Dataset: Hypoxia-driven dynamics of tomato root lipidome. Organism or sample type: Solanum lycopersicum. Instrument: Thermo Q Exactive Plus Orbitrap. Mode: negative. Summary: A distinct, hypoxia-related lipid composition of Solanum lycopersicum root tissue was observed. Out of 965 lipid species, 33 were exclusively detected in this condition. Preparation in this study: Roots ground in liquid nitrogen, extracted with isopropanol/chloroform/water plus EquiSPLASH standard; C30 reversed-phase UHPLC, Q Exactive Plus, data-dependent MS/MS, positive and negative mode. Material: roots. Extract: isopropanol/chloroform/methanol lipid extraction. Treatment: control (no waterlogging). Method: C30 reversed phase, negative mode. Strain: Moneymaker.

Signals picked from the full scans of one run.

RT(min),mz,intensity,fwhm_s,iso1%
21.26,317.0057,5.8e4,17,-
21.28,248.9602,3.2e5,20,6
21.28,808.6286,2.2e5,7,45
21.28,112.9801,2.1e5,19,-
21.28,112.9458,1.9e5,13,-
21.28,854.6183,9.7e4,7,65
21.28,118.9255,9.7e4,20,-
21.28,294.9502,8.2e4,19,19
21.28,741.6446,7.2e4,17,-
21.28,118.9352,6.0e4,20,-
21.28,434.3721,5.5e4,25,14
21.30,888.6698,1.1e5,9,48
21.30,127.0387,5.8e4,5,-
21.36,843.6356,3.9e5,10,52
21.38,112.9801,1.6e5,11,-
21.39,103.0386,1.2e5,75,-
21.39,976.7377,1.2e5,10,-
21.40,845.6424,6.5e4,10,-
21.44,113.9875,4.6e5,5,-
21.44,740.6413,1.4e5,18,-
21.44,977.7407,9.9e4,9,-
21.46,698.6305,6.8e4,9,54
21.47,113.0217,6.4e4,4,-
21.51,112.9803,1.9e5,18,-
21.51,113.0232,1.9e5,10,-
21.53,134.8933,2.5e5,3,-
21.56,101.9323,1.6e5,8,-
21.56,917.7131,1.0e5,14,-
21.57,136.8904,1.1e5,13,-
21.57,137.0344,6.3e4,36,-
21.58,112.9457,1.6e5,7,-
21.59,160.9173,1.6e5,23,-
21.59,664.6230,1.0e5,7,60
21.59,810.5556,8.5e4,7,75
21.59,117.9349,4.8e5,22,-
21.59,156.9799,3.4e5,15,-
21.59,149.9357,3.3e5,22,-
21.59,134.8934,2.9e5,5,-
21.59,113.9248,2.8e5,4,-
21.59,118.9228,2.4e5,20,-
21.59,142.9278,2.4e5,25,-
21.59,117.9177,1.9e5,11,-
21.59,100.9245,1.9e5,24,8
21.59,916.7097,1.8e5,14,-
21.59,727.6209,1.6e5,7,51
21.59,130.9277,1.1e5,25,-
21.59,700.6020,8.6e4,8,62
21.59,134.9205,6.1e4,24,-
21.59,127.0387,5.9e4,18,-
21.61,131.9143,1.2e5,20,-
21.61,146.9206,9.3e4,16,-
21.61,128.0340,8.1e4,219,-
21.61,160.9782,7.7e4,25,-
21.61,822.6144,6.4e4,6,-
21.61,145.9256,5.7e4,24,-
21.64,113.9248,2.3e5,6,-
21.68,898.6543,2.1e5,8,58
21.68,112.9802,1.9e5,9,-
21.68,869.6514,1.1e5,8,47
21.72,881.6513,3.2e5,8,63
21.72,112.9455,1.7e5,8,-
21.72,158.9897,8.6e4,4,-
21.72,728.6424,7.3e4,7,-
21.75,113.0227,1.7e5,2,-
21.75,210.9158,6.8e4,24,-
21.76,883.6580,5.9e4,8,-
21.77,149.9357,3.3e5,12,-
21.77,112.9801,1.5e5,8,-
21.77,261.9141,8.5e4,23,-
21.77,122.0233,7.2e4,120,-
21.78,113.0235,2.0e5,6,-
21.78,137.0232,9.0e4,69,-
21.78,294.9502,8.3e4,9,-
21.80,113.9248,2.6e5,8,-
21.80,258.9007,1.6e5,22,-
21.80,213.9101,1.3e5,23,-
21.80,159.8928,7.0e4,15,-
21.80,118.9351,6.0e4,26,-
21.80,200.8581,5.8e4,21,-
21.81,112.9458,1.9e5,5,-
21.81,117.9177,1.7e5,8,-
21.81,158.9898,1.2e5,33,-
21.81,162.8924,1.1e5,26,11
21.81,160.8915,6.2e4,24,-
21.83,585.5251,9.2e4,10,-
21.83,854.6179,8.8e4,6,56
21.84,117.9349,3.5e5,9,-
21.85,149.9357,3.0e5,3,-
21.85,808.6285,2.3e5,8,44
21.85,741.6446,7.0e4,9,30
21.85,884.6377,6.6e4,15,-
21.86,113.0226,2.0e5,2,-
21.86,112.9444,1.4e5,2,-
21.88,800.6176,2.6e5,9,44
21.88,740.6412,1.2e5,10,-
21.88,112.9803,1.9e5,15,-
21.88,127.0386,5.9e4,6,-
21.91,114.9884,1.3e5,27,-
21.92,248.9602,3.6e5,22,-
21.92,146.9223,1.3e5,20,-
